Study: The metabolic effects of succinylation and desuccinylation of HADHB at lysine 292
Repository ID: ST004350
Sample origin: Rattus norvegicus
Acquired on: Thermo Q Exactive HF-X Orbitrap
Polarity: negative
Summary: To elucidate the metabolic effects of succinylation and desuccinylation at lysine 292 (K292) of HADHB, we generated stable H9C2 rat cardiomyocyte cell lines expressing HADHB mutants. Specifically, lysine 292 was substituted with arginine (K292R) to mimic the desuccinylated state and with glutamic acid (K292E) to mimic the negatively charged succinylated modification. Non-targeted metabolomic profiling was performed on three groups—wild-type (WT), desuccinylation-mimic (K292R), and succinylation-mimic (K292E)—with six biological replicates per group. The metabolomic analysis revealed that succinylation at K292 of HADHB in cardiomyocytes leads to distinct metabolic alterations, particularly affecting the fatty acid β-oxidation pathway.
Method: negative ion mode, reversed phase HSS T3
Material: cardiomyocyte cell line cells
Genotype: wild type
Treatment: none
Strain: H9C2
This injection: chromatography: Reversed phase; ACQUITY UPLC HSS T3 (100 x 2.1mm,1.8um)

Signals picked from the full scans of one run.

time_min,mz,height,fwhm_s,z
2.05,398.016,1.1e6,7,-
2.05,358.064,1.0e6,11,-
2.05,330.116,8.4e5,6,-
2.06,308.957,2.7e6,45,-
2.06,334.020,2.4e6,7,-
2.06,382.108,1.5e6,7,-
2.06,282.047,8.4e5,11,-
2.06,115.003,6.5e5,22,-
2.06,292.036,5.8e5,6,-
2.07,240.084,9.1e5,8,-
2.07,374.040,7.2e5,14,-
2.07,455.975,6.9e5,8,-
2.07,169.050,5.6e5,34,-
2.07,155.034,5.2e5,21,-
2.07,144.029,5.1e5,8,-
2.07,158.126,5.0e5,8,-
2.08,282.957,1.3e6,25,-
2.08,387.027,1.0e6,30,-
2.08,208.930,6.5e5,23,-
2.09,554.141,9.8e5,5,-
2.11,283.454,3.7e6,38,-
2.11,227.103,5.9e5,10,-
2.12,567.917,1.8e6,18,-
2.12,96.962,9.0e5,34,-
2.12,436.588,7.8e5,3,-
2.12,127.000,6.2e5,9,-
2.12,392.800,6.1e5,5,-
2.12,173.045,5.9e5,7,-
2.12,328.803,5.6e5,10,-
2.15,576.906,8.5e5,20,-
2.16,252.490,3.3e6,34,-
2.16,197.049,2.8e6,16,-
2.16,283.955,1.1e6,16,2
2.16,532.202,7.0e5,6,-
2.17,180.015,3.0e6,8,-
2.17,176.038,1.6e6,15,-
2.17,576.914,8.9e5,27,-
2.17,549.953,8.6e5,32,-
2.17,134.864,6.8e5,15,-
2.18,390.135,2.4e6,11,1
2.18,132.048,1.9e6,9,-
2.18,714.297,1.3e6,4,-
2.18,470.141,9.5e5,6,-
2.18,356.643,6.7e5,5,-
2.19,86.024,1.2e6,27,-
2.19,155.045,1.2e6,7,-
2.19,225.994,1.1e6,13,-
2.19,158.089,5.6e5,34,-
2.19,177.040,5.2e5,25,-
2.21,144.991,5.6e5,7,-
2.21,166.017,5.1e5,9,-
2.22,372.120,1.4e6,11,-
2.22,410.073,6.9e5,7,-
2.22,309.458,5.4e5,7,-
2.23,386.032,2.5e6,7,-
2.23,348.074,1.1e6,11,-
2.23,289.111,7.2e5,10,-
2.23,376.957,6.9e5,6,-
2.23,166.050,6.5e5,37,-
2.23,213.186,6.3e5,9,-
2.23,210.841,5.5e5,9,-
2.24,439.215,5.4e6,5,1
2.24,448.031,1.2e6,5,-
2.24,499.172,8.4e5,4,-
2.24,312.098,7.7e5,5,-
2.24,149.076,5.6e5,10,-
2.24,139.039,5.2e5,7,-
2.26,306.093,5.3e6,6,1
2.26,417.234,4.6e6,5,1
2.26,120.074,4.1e6,5,-
2.26,121.081,3.9e6,6,-
2.26,492.141,2.4e6,5,1
2.26,230.095,2.1e6,7,-
2.26,146.090,1.8e6,6,-
2.26,324.029,1.6e6,8,-
2.26,497.174,1.5e6,5,-
2.26,243.083,1.1e6,6,-
2.26,80.964,9.9e5,19,-
2.26,147.096,9.7e5,5,-
2.26,227.140,9.4e5,11,-
2.26,388.029,8.4e5,7,-
2.26,516.189,8.4e5,5,-
2.26,443.990,7.4e5,7,-
2.26,320.127,6.9e5,6,-
2.26,194.988,6.4e5,19,-
2.26,545.125,6.3e5,5,-
2.26,112.998,5.8e5,46,-
2.26,445.987,5.5e5,7,-
2.26,94.029,5.5e5,33,-
2.27,301.058,6.1e6,6,1
2.27,412.202,5.7e6,5,1
2.27,142.065,2.1e6,7,-
2.27,554.143,1.5e6,5,-
2.27,174.022,1.3e6,8,-
2.27,265.066,1.1e6,7,-
2.27,282.967,9.7e5,18,-
2.27,260.034,7.3e5,5,-
2.27,277.015,7.3e5,5,-
2.27,315.096,6.9e5,6,-
2.27,227.103,6.8e5,7,-
2.27,433.179,6.5e5,4,-
2.27,505.945,6.2e5,7,-
2.27,164.124,6.0e5,5,-
2.27,550.105,5.2e5,5,-
2.28,323.040,6.3e6,6,-
2.28,429.155,5.0e6,4,1
2.28,407.174,3.1e6,4,1
2.28,487.111,1.5e6,4,-
2.28,367.087,1.2e6,8,-
2.28,326.027,1.1e6,7,-
2.28,382.996,9.3e5,3,-
2.28,159.092,8.4e5,4,-
2.28,219.076,6.9e5,4,-
2.28,426.054,6.8e5,7,-
2.28,96.955,6.0e5,7,-
2.28,579.024,5.7e5,4,-
2.28,161.081,5.1e5,14,-
2.28,206.100,5.1e5,5,-
2.29,527.970,2.5e6,40,-
2.29,380.999,2.2e6,7,-
2.29,225.063,1.9e6,9,-
2.29,320.995,1.3e6,10,-
2.29,442.999,8.2e5,5,-
2.29,438.958,5.2e5,10,-
2.31,318.998,1.4e6,10,-
2.31,343.043,7.2e5,10,-
2.31,107.024,6.2e5,5,-
2.31,191.055,6.0e5,30,-
2.32,229.155,1.4e6,8,-
2.32,399.237,7.8e5,4,-
2.32,154.919,5.8e5,19,-
2.33,408.090,1.7e6,7,-
2.33,199.059,7.7e5,7,-
2.33,210.841,7.5e5,4,-
2.33,268.801,6.4e5,32,-
2.33,402.122,6.2e5,5,-
2.33,144.044,5.9e5,11,-
2.33,199.019,5.9e5,9,-
2.33,468.127,5.5e5,4,-
2.34,215.982,1.3e6,42,-
2.34,424.105,1.1e6,6,-
2.34,334.842,8.1e5,32,-
2.34,399.993,7.3e5,4,-
2.34,101.019,5.7e5,43,-
2.36,259.985,1.6e6,4,-
2.36,392.120,1.3e6,23,-
2.36,298.006,1.1e6,5,-
2.36,239.008,9.3e5,9,-
2.36,429.134,9.2e5,4,-
2.36,315.947,8.3e5,5,-
2.36,448.004,8.1e5,30,-
2.36,232.017,7.5e5,4,-
2.36,312.999,6.8e5,16,-
2.36,197.118,6.0e5,37,-
2.36,294.018,6.0e5,3,-
2.36,127.014,5.8e5,7,-
2.37,234.008,5.6e6,5,-
2.37,174.058,4.5e6,4,1
2.37,317.992,4.3e6,4,-
2.37,145.049,4.0e6,18,-
2.37,181.006,3.9e6,5,-
2.37,236.005,3.4e6,5,-
2.37,296.008,3.2e6,5,-
2.37,162.055,2.6e6,5,-
2.37,419.053,2.3e6,4,-
2.37,319.988,1.7e6,4,-
2.37,183.003,1.5e6,6,-
2.37,421.053,1.4e6,4,-
2.37,362.039,1.2e6,7,-
2.37,99.044,1.1e6,26,-
2.37,313.949,1.0e6,4,-
2.37,204.042,8.9e5,7,-
2.37,375.950,8.8e5,6,-
2.37,350.075,8.3e5,9,-
2.37,281.112,8.2e5,5,-
2.37,187.061,7.2e5,50,-
2.37,330.801,7.0e5,23,-
2.37,231.044,7.0e5,6,-
2.37,92.923,6.3e5,7,-
2.37,377.946,6.3e5,4,-
2.37,189.076,5.0e5,8,-
2.37,173.117,4.9e5,13,-
2.38,543.312,1.9e6,5,-
2.38,129.040,1.3e6,21,-
2.38,337.994,8.5e5,5,-
2.38,255.217,6.4e5,16,-
2.38,96.955,6.1e5,6,-
2.38,175.013,5.6e5,8,-
2.38,121.038,5.5e5,93,-
2.38,208.101,5.1e5,4,-
2.38,830.181,5.1e5,3,-
2.39,503.692,4.7e6,7,2
2.39,259.130,4.1e6,12,1
2.39,986.412,2.0e6,6,-
2.39,319.096,1.2e6,8,-
2.39,521.678,1.2e6,5,-
2.39,156.066,6.6e5,79,-
2.39,163.039,6.5e5,8,-
2.39,208.844,5.8e5,7,-
2.39,301.009,5.1e5,7,-
